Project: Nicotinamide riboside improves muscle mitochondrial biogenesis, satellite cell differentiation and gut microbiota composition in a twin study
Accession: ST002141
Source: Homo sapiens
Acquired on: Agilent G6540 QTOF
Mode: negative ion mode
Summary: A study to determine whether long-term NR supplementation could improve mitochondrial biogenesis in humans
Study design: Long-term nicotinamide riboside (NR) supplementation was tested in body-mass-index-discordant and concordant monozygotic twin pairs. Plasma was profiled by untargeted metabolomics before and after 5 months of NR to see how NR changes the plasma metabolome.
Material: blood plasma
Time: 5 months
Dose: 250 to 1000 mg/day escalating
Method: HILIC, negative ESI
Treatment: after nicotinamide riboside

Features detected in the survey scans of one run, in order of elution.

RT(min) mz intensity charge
1.34 364.993 1.0e3 -
1.34 729.005 8.2e2 -
1.35 1554.998 1.2e3 1
1.35 422.998 1.2e3 -
1.35 394.990 1.1e3 -
1.35 420.997 9.6e2 -
1.35 715.010 9.5e2 -
1.35 783.010 9.1e2 -
1.35 700.999 8.7e2 -
1.35 839.008 8.6e2 -
1.35 750.997 8.5e2 -
1.36 256.990 1.2e3 -
1.36 1530.996 1.2e3 1
1.36 564.995 1.1e3 -
1.36 226.997 1.0e3 -
1.36 601.004 9.2e2 -
1.36 769.009 8.3e2 -
1.37 452.993 1.2e3 -
1.37 577.005 1.1e3 -
1.37 448.999 1.0e3 -
1.37 681.000 1.0e3 -
1.37 474.994 9.8e2 -
1.38 368.988 8.7e2 -
1.38 316.994 8.4e2 -
1.38 488.993 8.2e2 -
1.39 484.998 1.1e3 -
1.39 254.989 1.0e3 -
1.39 717.000 9.1e2 -
1.39 334.990 8.8e2 -
1.40 300.995 1.2e3 -
1.40 599.000 1.1e3 -
1.40 372.998 1.1e3 -
1.40 442.995 1.0e3 -
1.40 531.001 1.0e3 -
1.40 370.994 9.2e2 -
1.40 330.995 9.0e2 -
1.41 388.997 1.1e3 -
1.41 562.999 1.1e3 -
1.41 344.991 9.7e2 -
1.42 504.997 1.3e3 -
1.42 619.001 1.2e3 -
1.42 552.994 9.6e2 -
1.42 386.997 9.2e2 -
1.42 747.000 9.1e2 -
1.42 594.996 8.7e2 -
1.42 941.012 8.5e2 -
1.42 694.993 8.3e2 -
1.42 634.990 8.3e2 -
1.42 805.005 8.3e2 -
1.43 342.988 1.2e3 -
1.43 426.995 1.2e3 -
1.43 416.996 1.1e3 -
1.43 522.996 1.1e3 -
1.43 400.990 1.1e3 -
1.43 640.997 1.1e3 -
1.43 228.993 1.1e3 -
1.43 230.988 1.0e3 -
1.43 446.994 9.8e2 -
1.43 346.995 9.6e2 -
1.43 733.006 8.9e2 -
1.43 845.013 8.8e2 -
1.43 735.005 8.8e2 -
1.43 572.992 8.2e2 -
1.44 518.993 1.1e3 -
1.44 366.996 1.1e3 -
1.44 486.998 1.0e3 -
1.44 637.005 1.0e3 -
1.44 316.986 8.7e2 -
1.44 672.999 8.3e2 -
1.44 348.997 8.2e2 -
1.45 482.997 1.2e3 -
1.45 566.996 1.2e3 -
1.45 362.992 1.2e3 -
1.45 663.003 1.1e3 -
1.45 352.990 1.1e3 -
1.45 462.998 1.1e3 -
1.45 544.999 1.0e3 -
1.45 476.996 9.9e2 -
1.45 506.997 9.8e2 -
1.45 628.997 9.4e2 -
1.45 290.999 9.3e2 -
1.45 592.999 8.9e2 -
1.45 651.006 8.7e2 -
1.45 783.013 8.5e2 -
1.46 432.996 1.3e3 -
1.46 436.997 1.2e3 -
1.46 556.320 1.2e3 -
1.46 548.999 1.1e3 -
1.46 538.997 1.1e3 -
1.46 569.003 1.0e3 -
1.46 302.994 9.6e2 -
1.46 542.997 9.3e2 -
1.46 626.998 9.3e2 -
1.46 815.007 8.8e2 -
1.46 785.000 8.7e2 -
1.46 454.994 8.5e2 -
1.46 777.004 8.3e2 -
1.46 320.997 8.2e2 -
1.47 344.986 1.3e3 -
1.47 274.994 1.2e3 -
1.47 396.995 1.2e3 -
1.47 602.998 1.2e3 -
1.47 466.997 1.2e3 -
1.47 415.001 1.0e3 -
1.47 498.994 1.0e3 -
1.47 750.998 1.0e3 -
1.47 821.007 9.9e2 -
1.47 591.002 9.2e2 -
1.47 809.007 8.9e2 -
1.47 667.006 8.8e2 -
1.47 707.006 8.1e2 -
1.48 497.001 1.2e3 -
1.48 513.000 1.0e3 -
1.48 436.991 9.8e2 -
1.48 779.003 9.6e2 -
1.48 771.011 9.4e2 -
1.48 848.999 8.2e2 -
1.49 384.995 1.2e3 -
1.49 580.999 1.2e3 -
1.49 428.996 1.2e3 -
1.49 222.765 1.1e3 -
1.49 699.002 1.1e3 -
1.49 534.992 1.0e3 -
1.49 713.008 8.9e2 -
1.49 681.005 8.6e2 -
1.49 559.002 8.1e2 -
1.49 701.009 8.1e2 -
1.51 524.997 1.2e3 -
1.51 514.998 1.1e3 -
1.51 394.988 1.0e3 -
1.51 590.993 9.8e2 -
1.51 645.006 9.7e2 -
1.51 314.989 9.5e2 -
1.51 727.007 8.8e2 -
1.51 689.004 8.6e2 -
1.51 288.997 8.4e2 -
1.52 334.995 1.1e3 -
1.52 80.917 1.1e3 -
1.52 316.988 9.9e2 -
1.52 695.002 8.7e2 -
1.52 282.997 8.4e2 -
1.52 775.007 8.2e2 -
1.52 861.002 8.0e2 -
1.53 368.992 1.1e3 -
1.53 570.997 1.1e3 -
1.53 448.997 1.0e3 -
1.53 719.007 8.7e2 -
1.54 380.991 9.3e2 -
1.54 610.999 9.1e2 -
1.54 789.005 8.6e2 -
1.54 550.994 8.5e2 -
1.55 653.001 1.1e3 -
1.55 713.002 9.9e2 -
1.55 656.997 9.7e2 -
1.55 577.000 9.7e2 -
1.55 859.003 8.8e2 -
1.55 735.001 8.6e2 -
1.55 628.993 8.6e2 -
1.55 911.008 8.2e2 -
1.56 465.003 1.0e3 -
1.56 601.000 9.2e2 -
1.56 250.990 8.3e2 -
1.56 748.996 8.3e2 -
1.56 686.997 8.1e2 -
1.57 342.991 1.1e3 -
1.57 488.995 9.5e2 -
1.57 480.998 8.7e2 -
1.58 244.991 1.2e3 -
1.58 605.002 1.2e3 -
1.58 320.998 8.9e2 -
1.58 281.004 8.5e2 -
1.58 194.103 8.2e2 -
1.59 502.995 1.1e3 -
1.59 663.001 8.5e2 -
1.60 340.997 1.2e3 -
1.60 568.997 9.5e2 -
1.60 617.004 9.5e2 -
1.60 378.997 9.2e2 -
1.60 292.989 8.6e2 -
1.60 810.999 8.6e2 -
1.60 685.002 8.3e2 -
1.61 307.000 1.0e3 -
1.61 385.000 1.0e3 -
1.61 722.996 8.9e2 -
1.61 380.996 8.3e2 -
1.62 637.003 1.2e3 -
1.62 499.000 1.0e3 -
1.62 627.002 9.9e2 -
1.62 571.001 9.2e2 -
1.62 590.993 9.0e2 -
1.63 354.992 1.1e3 -
1.63 693.007 9.2e2 -
1.63 442.991 9.2e2 -
1.63 388.997 8.6e2 -
1.63 362.992 8.2e2 -
1.64 376.989 1.2e3 -
1.64 400.995 1.1e3 -
1.64 561.000 8.8e2 -
1.64 791.012 8.7e2 -
1.65 382.994 1.1e3 -
1.65 783.003 8.7e2 -
1.65 503.002 8.6e2 -
1.66 464.999 1.1e3 -
1.66 520.989 9.9e2 -
1.66 813.002 8.9e2 -
1.66 620.997 8.5e2 -
1.66 562.991 8.3e2 -
1.67 508.994 1.0e3 -
1.67 803.004 9.8e2 -
1.67 296.997 9.7e2 -
1.67 366.993 9.5e2 -
1.67 659.003 9.4e2 -
1.67 414.998 9.0e2 -
1.67 650.998 8.9e2 -
1.68 244.989 1.2e3 -
1.68 458.992 1.1e3 -
1.68 572.997 1.1e3 -
1.68 534.999 1.1e3 -
1.68 661.001 1.1e3 -
1.68 596.996 1.0e3 -
1.68 426.993 9.8e2 -
1.68 471.002 9.8e2 -
1.68 531.002 9.6e2 -
1.68 614.998 9.2e2 -
1.69 450.995 1.1e3 -
1.69 534.993 1.0e3 -
1.69 483.002 9.3e2 -
1.69 410.992 9.2e2 -
1.69 725.000 8.9e2 -
1.69 757.010 8.7e2 -
1.69 354.997 8.5e2 -
1.69 515.003 8.0e2 -
1.70 594.998 1.0e3 -
1.70 412.998 1.0e3 -
1.70 359.071 9.1e2 -
1.70 761.000 8.7e2 1
1.70 710.999 8.5e2 -
1.70 372.999 8.3e2 -
1.71 306.995 1.1e3 -
1.71 302.990 1.0e3 -
1.71 256.986 8.6e2 -
1.71 320.992 8.1e2 -
1.72 400.989 1.2e3 -
1.72 455.000 1.2e3 -
1.72 616.992 1.1e3 -
1.72 679.002 1.0e3 -
1.72 434.996 9.9e2 -
1.72 312.989 9.8e2 -
1.72 422.997 9.8e2 -
1.72 590.996 9.5e2 -
1.72 765.001 9.2e2 -
1.72 613.000 8.9e2 -
1.72 398.993 8.9e2 -
1.72 402.992 8.7e2 -
1.72 266.991 8.7e2 -
1.73 612.993 9.7e2 -
1.73 608.990 8.7e2 -
1.73 864.996 8.5e2 -
1.73 625.002 8.1e2 -
1.74 600.994 1.1e3 -
1.74 609.001 9.4e2 -
1.74 641.005 9.4e2 -
1.74 418.988 8.9e2 -
1.74 388.996 8.7e2 -
1.74 893.010 8.1e2 -
1.75 635.001 1.0e3 -
1.75 378.993 8.5e2 -
1.75 485.001 8.3e2 -
1.75 877.011 8.1e2 -
1.76 414.994 8.2e2 -
1.76 274.994 8.1e2 -
1.77 488.994 1.2e3 -
1.77 564.993 1.0e3 -
1.77 394.987 1.0e3 -
1.77 570.993 9.0e2 -
1.77 412.988 9.0e2 -
1.77 583.001 8.2e2 -
1.78 452.997 1.1e3 -
1.78 556.997 1.0e3 -
1.78 250.992 9.9e2 -
1.78 520.996 9.5e2 -
1.79 596.996 1.2e3 -
1.79 286.988 8.9e2 -
1.80 552.989 9.6e2 -
1.80 366.995 9.1e2 -
1.80 658.994 8.6e2 -
1.81 629.000 1.1e3 -
1.81 795.007 8.9e2 -
1.81 448.998 8.6e2 -
1.82 508.988 1.0e3 -
1.82 704.995 9.6e2 -
1.82 497.002 9.5e2 -
1.82 480.994 9.4e2 -
1.82 731.002 8.6e2 -
1.82 442.996 8.3e2 -
1.83 404.995 1.1e3 -
1.83 396.992 9.8e2 -
1.83 697.001 9.0e2 -
1.83 821.001 8.9e2 -
1.83 686.997 8.6e2 -
1.83 781.002 8.5e2 -
1.83 719.000 8.5e2 -
1.83 230.990 8.4e2 -
1.84 318.986 1.2e3 -
1.84 458.991 1.2e3 -
1.84 548.998 1.1e3 -
1.84 546.999 1.1e3 -
1.84 518.998 1.0e3 -
1.84 729.002 9.8e2 -
1.84 430.996 9.5e2 -
1.84 732.994 9.4e2 -
1.84 526.999 8.8e2 -
1.84 362.989 8.2e2 -
1.85 382.998 1.2e3 -
1.85 791.005 1.1e3 -
1.85 517.001 1.0e3 -
1.85 406.993 9.9e2 -
1.85 585.000 9.6e2 -
1.85 693.001 9.5e2 -
1.85 372.994 9.5e2 -
1.85 513.002 8.3e2 -
1.86 540.997 1.3e3 -
1.86 522.999 1.2e3 -
1.86 647.002 9.9e2 -
1.86 519.000 9.4e2 -
1.86 670.998 9.2e2 -
1.86 304.991 9.0e2 -
1.86 250.994 8.7e2 -
1.86 801.001 8.4e2 -
1.86 410.990 8.1e2 -
1.87 462.997 1.1e3 -
1.87 675.000 9.7e2 -
1.87 668.998 9.0e2 -
1.87 495.000 8.8e2 -
1.87 690.999 8.3e2 -
1.87 558.998 8.1e2 -
1.88 356.995 1.2e3 -
1.88 340.999 1.2e3 -
1.88 414.998 1.1e3 -
1.88 598.995 1.0e3 -
1.88 438.997 9.9e2 -
1.88 602.994 9.3e2 -
1.88 400.996 9.3e2 -
1.88 562.997 9.3e2 -
1.88 236.980 9.1e2 -
1.88 384.992 8.8e2 -
1.88 619.002 8.5e2 -
1.88 763.005 8.5e2 -
1.88 726.983 8.4e2 -
1.88 444.994 8.3e2 -
1.88 608.992 8.3e2 -
1.89 394.997 1.2e3 -
1.89 496.995 1.1e3 -
1.89 373.000 1.1e3 -
1.89 379.000 1.0e3 -
1.89 460.996 1.0e3 -
1.89 544.994 9.9e2 -
1.89 486.996 9.5e2 -
1.89 775.006 8.3e2 -
1.89 230.987 8.1e2 -
1.90 747.006 9.7e2 -
1.90 567.000 9.4e2 -
1.90 354.990 9.2e2 -
1.90 753.004 9.1e2 -
1.91 582.994 1.1e3 -
1.91 346.994 1.1e3 -
1.91 663.000 1.1e3 -
1.91 620.994 9.7e2 -
1.91 561.003 9.1e2 -
1.91 608.999 8.8e2 -
1.91 226.994 8.7e2 -
1.91 448.999 8.6e2 -
1.91 993.010 8.1e2 -
1.92 530.998 1.2e3 -
1.92 484.997 1.1e3 -
1.92 503.000 1.0e3 -
1.92 537.000 1.0e3 -
1.92 600.997 9.2e2 -
1.92 423.001 9.2e2 -
1.92 455.003 8.9e2 -
1.92 280.988 8.8e2 -
1.92 641.003 8.4e2 -
1.92 595.004 8.1e2 -
1.93 552.996 1.0e3 -
1.93 566.992 1.0e3 -
1.93 464.995 1.0e3 -
1.93 430.999 1.0e3 -
1.93 571.005 9.9e2 -
1.93 681.005 9.1e2 -
1.93 707.006 8.7e2 -
1.93 610.995 8.1e2 -
1.94 416.998 1.2e3 -
1.94 296.995 1.0e3 -
1.94 368.995 9.2e2 -
1.95 480.997 1.0e3 -
1.95 684.997 9.7e2 -
1.95 729.002 9.2e2 -
1.95 535.005 8.7e2 -
1.95 542.994 8.5e2 -
1.95 607.001 8.5e2 -
